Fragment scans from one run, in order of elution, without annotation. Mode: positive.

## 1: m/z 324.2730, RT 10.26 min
mz 99.0164 abund 12, mz 109.1042 abund 6, mz 112.0286 abund 7, mz 121.0606 abund 4, mz 137.1331 abund 5, mz 140.0535 abund 4, mz 151.1445 abund 5, mz 153.0960 abund 5, mz 158.9653 abund 6, mz 197.0744 abund 6, mz 200.0687 abund 6, mz 213.0977 abund 6, mz 224.1447 abund 5, mz 235.0866 abund 4, mz 264.0971 abund 8, mz 282.1525 abund 9, mz 282.3161 abund 6, mz 283.3122 abund 5, mz 284.3001 abund 4, mz 299.7679 abund 5, mz 322.3125 abund 5, mz 324.2731 abund 100.

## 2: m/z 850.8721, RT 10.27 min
mz 207.1021 abund 5, mz 260.1672 abund 11, mz 274.9338 abund 5, mz 285.0144 abund 5, mz 300.0614 abund 5, mz 313.2789 abund 8, mz 355.0749 abund 6, mz 355.1513 abund 5, mz 371.0999 abund 13, mz 372.0966 abund 6, mz 374.0935 abund 5, mz 423.3382 abund 5, mz 429.0800 abund 6, mz 431.0743 abund 7, mz 445.1144 abund 7, mz 466.5354 abund 100, mz 467.5377 abund 38, mz 468.5446 abund 7, mz 503.0992 abund 5, mz 577.5237 abund 8, mz 725.5611 abund 5, mz 726.5784 abund 5.

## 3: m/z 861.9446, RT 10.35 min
mz 186.1304 abund 6, mz 258.1519 abund 6, mz 264.2808 abund 8, mz 272.1003 abund 6, mz 296.2714 abund 7, mz 345.2238 abund 7, mz 359.0919 abund 6, mz 413.2726 abund 6, mz 421.2470 abund 6, mz 439.0765 abund 7, mz 466.4212 abund 7, mz 466.5349 abund 100, mz 467.5367 abund 42, mz 468.5488 abund 9, mz 485.3434 abund 6, mz 493.1562 abund 6, mz 520.5048 abund 14, mz 538.5995 abund 11, mz 589.4793 abund 6, mz 668.4867 abund 6, mz 687.5123 abund 7, mz 725.5462 abund 6.

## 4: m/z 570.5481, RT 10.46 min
mz 104.0729 abund 11, mz 107.0689 abund 11, mz 120.0852 abund 10, mz 122.0800 abund 22, mz 124.0867 abund 48, mz 142.1221 abund 11, mz 143.1642 abund 10, mz 230.2933 abund 11, mz 268.3086 abund 11, mz 270.3166 abund 10, mz 282.3195 abund 15, mz 283.2740 abund 16, mz 283.3413 abund 12, mz 311.2971 abund 100, mz 312.2941 abund 24, mz 323.2023 abund 11, mz 352.3954 abund 11, mz 382.4045 abund 14, mz 412.4372 abund 13, mz 495.5614 abund 17, mz 551.5085 abund 13, mz 570.5469 abund 18.

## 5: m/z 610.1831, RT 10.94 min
mz 149.0444 abund 26, mz 166.0932 abund 12, mz 167.0565 abund 34, mz 221.0842 abund 30, mz 239.0949 abund 46, mz 240.0980 abund 23, mz 258.2730 abund 14, mz 281.0495 abund 19, mz 283.2594 abund 16, mz 285.0117 abund 34, mz 286.0051 abund 17, mz 299.0641 abund 43, mz 300.0613 abund 39, mz 329.1608 abund 14, mz 355.0694 abund 100, mz 356.0723 abund 39, mz 357.0668 abund 19, mz 374.0741 abund 17, mz 400.9828 abund 15, mz 419.0018 abund 20, mz 502.5136 abund 12, mz 608.5919 abund 15.

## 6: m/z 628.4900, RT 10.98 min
mz 124.0865 abund 9, mz 137.1565 abund 7, mz 150.1345 abund 8, mz 164.1471 abund 7, mz 205.1018 abund 8, mz 223.1578 abund 7, mz 231.0537 abund 8, mz 285.2293 abund 7, mz 286.3180 abund 7, mz 314.2879 abund 7, mz 319.2758 abund 7, mz 337.2887 abund 8, mz 353.2547 abund 8, mz 483.5451 abund 9, mz 491.4757 abund 7, mz 560.5028 abund 100, mz 560.6214 abund 7, mz 561.5036 abund 43, mz 562.1238 abund 9, mz 562.5036 abund 15, mz 564.4731 abund 7, mz 608.5020 abund 8.

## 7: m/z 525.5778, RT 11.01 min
mz 204.0692 abund 8, mz 207.0616 abund 8, mz 254.3203 abund 8, mz 257.2661 abund 8, mz 265.2658 abund 11, mz 268.3015 abund 13, mz 269.3046 abund 12, mz 272.2983 abund 10, mz 282.3137 abund 19, mz 283.3161 abund 9, mz 286.3085 abund 17, mz 464.5247 abund 16, mz 465.5280 abund 9, mz 482.5313 abund 29, mz 483.5291 abund 10, mz 506.5283 abund 14, mz 506.5684 abund 24, mz 507.5631 abund 10, mz 522.5974 abund 24, mz 523.4279 abund 11, mz 523.5988 abund 49, mz 525.5785 abund 100.

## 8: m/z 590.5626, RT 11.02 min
mz 124.0862 abund 13, mz 128.0835 abund 11, mz 155.1042 abund 13, mz 176.9842 abund 12, mz 202.0807 abund 11, mz 291.2300 abund 10, mz 300.2906 abund 12, mz 305.3094 abund 15, mz 309.2922 abund 15, mz 309.3342 abund 11, mz 328.3421 abund 11, mz 335.3450 abund 13, mz 339.2767 abund 11, mz 361.2600 abund 10, mz 410.4720 abund 16, mz 485.0882 abund 14, mz 570.5614 abund 11, mz 574.6091 abund 11, mz 587.3967 abund 11, mz 588.4632 abund 10, mz 588.5370 abund 20, mz 590.5616 abund 100.

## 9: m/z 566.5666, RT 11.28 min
mz 147.0500 abund 19, mz 149.0284 abund 15, mz 184.8931 abund 16, mz 195.1185 abund 28, mz 264.2643 abund 22, mz 268.2709 abund 19, mz 282.2754 abund 19, mz 283.2822 abund 15, mz 292.2648 abund 16, mz 299.1192 abund 15, mz 300.3069 abund 17, mz 310.3410 abund 16, mz 311.2954 abund 16, mz 324.2783 abund 17, mz 334.1965 abund 16, mz 423.4610 abund 15, mz 530.5292 abund 20, mz 547.3068 abund 17, mz 548.5617 abund 29, mz 564.5158 abund 100, mz 564.6100 abund 31, mz 566.5614 abund 91.

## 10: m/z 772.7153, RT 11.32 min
mz 110.0695 abund 6, mz 124.0897 abund 11, mz 137.1143 abund 6, mz 164.0038 abund 6, mz 169.1038 abund 6, mz 184.0739 abund 12, mz 205.1100 abund 6, mz 232.0658 abund 6, mz 239.0557 abund 6, mz 249.1326 abund 6, mz 268.2867 abund 6, mz 314.0227 abund 6, mz 379.2082 abund 6, mz 482.5256 abund 15, mz 483.5341 abund 11, mz 494.5670 abund 100, mz 495.5712 abund 22, mz 496.5715 abund 10, mz 496.6575 abund 6, mz 639.4904 abund 7, mz 705.8314 abund 6, mz 770.6833 abund 8.

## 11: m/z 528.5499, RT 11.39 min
mz 124.1243 abund 12, mz 130.0962 abund 12, mz 148.9776 abund 9, mz 167.9225 abund 11, mz 191.1813 abund 11, mz 206.0567 abund 10, mz 207.1281 abund 13, mz 255.0603 abund 10, mz 260.1638 abund 13, mz 268.2893 abund 12, mz 273.3019 abund 10, mz 282.3113 abund 10, mz 287.3114 abund 12, mz 292.3026 abund 12, mz 360.1136 abund 12, mz 387.3384 abund 11, mz 469.4142 abund 10, mz 507.5774 abund 14, mz 508.5779 abund 12, mz 525.5790 abund 92, mz 526.5858 abund 48, mz 528.5521 abund 100.

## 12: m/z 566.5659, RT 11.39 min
mz 98.0743 abund 14, mz 133.0878 abund 13, mz 139.1073 abund 18, mz 169.1586 abund 13, mz 172.0807 abund 14, mz 264.2669 abund 28, mz 312.3280 abund 15, mz 313.2174 abund 13, mz 327.3427 abund 14, mz 395.3246 abund 13, mz 477.4804 abund 22, mz 483.5413 abund 13, mz 506.5763 abund 15, mz 511.5737 abund 14, mz 530.5262 abund 27, mz 530.5553 abund 14, mz 531.5308 abund 15, mz 537.5302 abund 14, mz 564.5172 abund 100, mz 564.6086 abund 52, mz 564.6456 abund 16, mz 566.5621 abund 52.

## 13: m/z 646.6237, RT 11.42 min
mz 150.1272 abund 14, mz 152.9754 abund 19, mz 156.1037 abund 18, mz 161.1279 abund 15, mz 162.9928 abund 15, mz 166.0882 abund 15, mz 168.1155 abund 17, mz 217.0446 abund 12, mz 264.2681 abund 100, mz 265.2742 abund 13, mz 282.2819 abund 24, mz 283.2787 abund 14, mz 292.2987 abund 17, mz 317.2119 abund 17, mz 482.5314 abund 17, mz 494.5730 abund 25, mz 494.6888 abund 15, mz 531.4406 abund 14, mz 627.6255 abund 19, mz 643.6115 abund 20, mz 644.5894 abund 25, mz 646.6248 abund 75.

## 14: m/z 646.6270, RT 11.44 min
mz 117.0939 abund 13, mz 122.0999 abund 14, mz 127.1501 abund 12, mz 168.0362 abund 13, mz 188.1077 abund 15, mz 208.1023 abund 13, mz 252.2681 abund 16, mz 264.2686 abund 100, mz 280.2435 abund 13, mz 282.2798 abund 17, mz 282.3204 abund 20, mz 301.1575 abund 13, mz 349.2399 abund 14, mz 349.2659 abund 13, mz 387.2414 abund 14, mz 419.4103 abund 12, mz 482.5331 abund 16, mz 494.5716 abund 14, mz 562.5262 abund 12, mz 586.4945 abund 13, mz 644.5217 abund 20, mz 646.6307 abund 98.

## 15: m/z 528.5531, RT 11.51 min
mz 121.0345 abund 13, mz 128.0862 abund 13, mz 141.1072 abund 12, mz 193.1984 abund 26, mz 199.0917 abund 15, mz 227.2026 abund 15, mz 262.2562 abund 13, mz 268.3026 abund 16, mz 269.3042 abund 13, mz 283.3304 abund 13, mz 284.2940 abund 13, mz 287.3114 abund 20, mz 395.4431 abund 13, mz 484.3896 abund 13, mz 487.9615 abund 13, mz 507.5723 abund 19, mz 508.5624 abund 13, mz 512.5215 abund 18, mz 525.5803 abund 96, mz 526.4673 abund 13, mz 526.5839 abund 41, mz 528.5481 abund 100.

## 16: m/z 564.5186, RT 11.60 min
mz 138.1245 abund 10, mz 180.1858 abund 14, mz 233.2287 abund 11, mz 260.1662 abund 12, mz 264.2641 abund 26, mz 265.2490 abund 12, mz 282.2834 abund 12, mz 282.3087 abund 12, mz 284.1198 abund 11, mz 284.3041 abund 17, mz 292.2315 abund 10, mz 303.2235 abund 11, mz 312.2441 abund 12, mz 312.8485 abund 12, mz 371.2050 abund 11, mz 506.0503 abund 11, mz 506.5680 abund 23, mz 520.5791 abund 15, mz 561.5502 abund 10, mz 562.4287 abund 11, mz 562.5237 abund 37, mz 564.5184 abund 100.

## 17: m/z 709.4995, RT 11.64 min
mz 117.0916 abund 12, mz 118.0874 abund 13, mz 120.0895 abund 14, mz 162.1214 abund 12, mz 164.0124 abund 13, mz 184.0727 abund 17, mz 211.1411 abund 11, mz 231.0914 abund 12, mz 283.2590 abund 13, mz 369.4108 abund 13, mz 403.2526 abund 12, mz 482.5274 abund 76, mz 483.5349 abund 15, mz 494.5677 abund 21, mz 495.5733 abund 11, mz 609.5233 abund 12, mz 641.5096 abund 100, mz 641.5977 abund 12, mz 642.5139 abund 58, mz 643.5155 abund 17, mz 645.5461 abund 12, mz 665.5819 abund 12.

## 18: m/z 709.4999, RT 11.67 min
mz 144.1149 abund 13, mz 150.0984 abund 13, mz 177.1146 abund 15, mz 255.2307 abund 31, mz 276.2314 abund 14, mz 400.3643 abund 14, mz 407.2465 abund 13, mz 420.3713 abund 20, mz 436.9391 abund 14, mz 482.5292 abund 33, mz 483.5353 abund 23, mz 494.5662 abund 31, mz 496.5842 abund 12, mz 614.5298 abund 13, mz 641.5134 abund 100, mz 641.5927 abund 21, mz 642.3481 abund 14, mz 642.5140 abund 31, mz 644.5175 abund 13, mz 645.5471 abund 28, mz 665.4645 abund 15, mz 706.7571 abund 13.

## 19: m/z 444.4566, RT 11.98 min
mz 97.1006 abund 9, mz 123.0217 abund 9, mz 124.0888 abund 14, mz 125.1139 abund 12, mz 136.0971 abund 11, mz 148.9824 abund 12, mz 162.0732 abund 8, mz 162.9981 abund 9, mz 166.9503 abund 8, mz 181.1260 abund 9, mz 251.2335 abund 9, mz 275.0924 abund 8, mz 283.3193 abund 9, mz 287.2170 abund 11, mz 311.1979 abund 9, mz 348.0885 abund 11, mz 361.3179 abund 9, mz 401.3317 abund 9, mz 442.4062 abund 13, mz 442.4696 abund 8, mz 442.7791 abund 9, mz 444.4575 abund 100.

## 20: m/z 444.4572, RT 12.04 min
mz 107.9695 abund 11, mz 121.0672 abund 9, mz 121.0978 abund 8, mz 147.0549 abund 8, mz 149.0697 abund 9, mz 151.1421 abund 11, mz 162.1034 abund 10, mz 166.0985 abund 10, mz 167.0426 abund 10, mz 177.1645 abund 8, mz 182.9657 abund 10, mz 184.9851 abund 9, mz 199.0663 abund 11, mz 229.0067 abund 9, mz 233.1159 abund 10, mz 288.1980 abund 10, mz 291.2328 abund 8, mz 311.1275 abund 10, mz 426.4483 abund 10, mz 441.4998 abund 8, mz 442.4070 abund 38, mz 444.4555 abund 100.

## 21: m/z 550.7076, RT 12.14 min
mz 121.1190 abund 9, mz 151.1174 abund 6, mz 162.1268 abund 6, mz 163.0222 abund 10, mz 191.1400 abund 5, mz 224.7697 abund 6, mz 229.1149 abund 6, mz 252.3143 abund 11, mz 264.3069 abund 41, mz 265.3105 abund 8, mz 266.3205 abund 6, mz 282.3196 abund 16, mz 282.3537 abund 8, mz 291.2781 abund 5, mz 292.3456 abund 7, mz 401.4280 abund 5, mz 467.5408 abund 6, mz 489.5345 abund 6, mz 521.6415 abund 6, mz 532.6219 abund 6, mz 534.6390 abund 15, mz 550.7087 abund 100.

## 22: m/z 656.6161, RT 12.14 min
mz 109.1117 abund 9, mz 111.1330 abund 10, mz 120.0631 abund 8, mz 122.1127 abund 9, mz 178.1598 abund 8, mz 188.1342 abund 12, mz 284.2071 abund 15, mz 304.1812 abund 10, mz 309.2571 abund 9, mz 335.3104 abund 9, mz 347.2340 abund 8, mz 384.3948 abund 8, mz 432.9878 abund 9, mz 457.5406 abund 8, mz 524.6514 abund 8, mz 585.5859 abund 8, mz 588.6183 abund 100, mz 589.6203 abund 58, mz 589.8557 abund 12, mz 590.4255 abund 8, mz 653.6837 abund 12, mz 654.7504 abund 8.

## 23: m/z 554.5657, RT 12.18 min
mz 133.0852 abund 14, mz 177.1193 abund 12, mz 241.0299 abund 14, mz 256.2621 abund 32, mz 264.2713 abund 12, mz 265.2513 abund 14, mz 297.2258 abund 29, mz 299.2654 abund 12, mz 312.3203 abund 15, mz 487.0301 abund 12, mz 493.5508 abund 28, mz 518.5558 abund 17, mz 534.5540 abund 30, mz 535.5668 abund 21, mz 535.6228 abund 13, mz 536.5364 abund 22, mz 536.5790 abund 19, mz 551.1027 abund 13, mz 551.6280 abund 25, mz 552.6035 abund 34, mz 552.6412 abund 25, mz 554.5658 abund 100.

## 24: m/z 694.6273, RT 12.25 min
mz 122.1015 abund 7, mz 126.1027 abund 13, mz 130.1640 abund 8, mz 147.1173 abund 8, mz 169.0470 abund 8, mz 226.9534 abund 9, mz 259.1552 abund 11, mz 286.1729 abund 8, mz 297.2794 abund 7, mz 306.2655 abund 8, mz 310.2898 abund 7, mz 330.1602 abund 10, mz 367.3571 abund 9, mz 412.3752 abund 10, mz 482.5302 abund 10, mz 483.5316 abund 8, mz 510.5612 abund 13, mz 539.6023 abund 10, mz 550.5365 abund 8, mz 629.4985 abund 8, mz 692.7066 abund 9, mz 694.6249 abund 100.

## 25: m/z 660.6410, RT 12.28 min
mz 64.9831 abund 11, mz 124.0873 abund 20, mz 133.0850 abund 10, mz 163.0153 abund 12, mz 191.1669 abund 12, mz 226.9436 abund 10, mz 247.2035 abund 9, mz 248.2109 abund 11, mz 285.1077 abund 10, mz 291.2384 abund 11, mz 340.2000 abund 10, mz 386.3753 abund 11, mz 405.2932 abund 10, mz 482.5507 abund 15, mz 484.5672 abund 11, mz 509.5731 abund 11, mz 510.5518 abund 10, mz 590.5256 abund 9, mz 635.3765 abund 10, mz 657.5676 abund 10, mz 657.6006 abund 9, mz 660.6417 abund 100.

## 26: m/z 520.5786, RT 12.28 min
mz 118.0891 abund 27, mz 137.1366 abund 30, mz 256.2593 abund 55, mz 258.2752 abund 44, mz 264.2681 abund 75, mz 268.2993 abund 100, mz 270.3042 abund 33, mz 282.3175 abund 47, mz 307.2157 abund 29, mz 321.2492 abund 26, mz 327.2300 abund 34, mz 352.3838 abund 27, mz 363.0795 abund 27, mz 464.5118 abund 32, mz 465.5174 abund 25, mz 474.5124 abund 27, mz 482.5286 abund 63, mz 501.5151 abund 27, mz 506.3341 abund 26, mz 506.5660 abund 59, mz 518.5912 abund 28, mz 520.5784 abund 42.

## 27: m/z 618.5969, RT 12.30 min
mz 125.0760 abund 12, mz 140.1429 abund 11, mz 164.1216 abund 11, mz 165.0888 abund 12, mz 241.2184 abund 13, mz 248.2084 abund 10, mz 250.2544 abund 11, mz 253.1430 abund 13, mz 264.2664 abund 18, mz 282.2811 abund 11, mz 291.0462 abund 11, mz 291.1920 abund 11, mz 291.2259 abund 16, mz 324.3212 abund 10, mz 332.2661 abund 12, mz 442.1765 abund 11, mz 475.4103 abund 13, mz 566.6240 abund 16, mz 615.5370 abund 12, mz 615.6058 abund 12, mz 616.5800 abund 21, mz 618.5974 abund 100.

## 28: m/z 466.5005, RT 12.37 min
mz 115.0783 abund 11, mz 121.0978 abund 10, mz 138.1009 abund 9, mz 162.1034 abund 13, mz 165.1622 abund 9, mz 193.0076 abund 11, mz 198.2172 abund 10, mz 200.0069 abund 9, mz 242.1579 abund 8, mz 242.2490 abund 10, mz 242.2847 abund 10, mz 256.2638 abund 21, mz 270.9702 abund 9, mz 282.3162 abund 9, mz 324.9050 abund 9, mz 326.3505 abund 9, mz 339.2190 abund 9, mz 364.0089 abund 9, mz 413.2644 abund 9, mz 421.3244 abund 11, mz 427.1709 abund 8, mz 466.5016 abund 100.

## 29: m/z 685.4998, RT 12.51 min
mz 103.0776 abund 11, mz 118.0875 abund 11, mz 133.0880 abund 11, mz 165.1192 abund 10, mz 210.1402 abund 11, mz 249.0803 abund 9, mz 280.2632 abund 10, mz 316.2505 abund 10, mz 328.2248 abund 11, mz 331.1121 abund 13, mz 354.2986 abund 10, mz 358.2405 abund 12, mz 463.2466 abund 13, mz 508.5800 abund 10, mz 524.3767 abund 10, mz 617.5141 abund 100, mz 618.5184 abund 35, mz 619.5163 abund 18, mz 682.7946 abund 10, mz 683.3840 abund 12, mz 683.5761 abund 14, mz 683.6138 abund 10.

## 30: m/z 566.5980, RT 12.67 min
mz 96.0668 abund 55, mz 124.0908 abund 73, mz 133.0875 abund 42, mz 139.0812 abund 50, mz 150.1417 abund 47, mz 166.0983 abund 45, mz 171.7925 abund 45, mz 261.1142 abund 55, mz 268.2870 abund 55, mz 269.1309 abund 41, mz 275.1249 abund 43, mz 282.2797 abund 73, mz 282.3137 abund 54, mz 284.3000 abund 58, mz 300.2906 abund 71, mz 301.2921 abund 100, mz 357.0002 abund 42, mz 516.9503 abund 52, mz 520.5848 abund 92, mz 524.6100 abund 46, mz 528.3517 abund 47, mz 564.6155 abund 94.

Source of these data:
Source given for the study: Pseudomonas aeruginosa group
Mass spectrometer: maXis
Health: cystic fibrosis
Material: sputum culture in artificial CF medium
Setting: pH 5.5
Data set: WinCF pH Experiments
Repository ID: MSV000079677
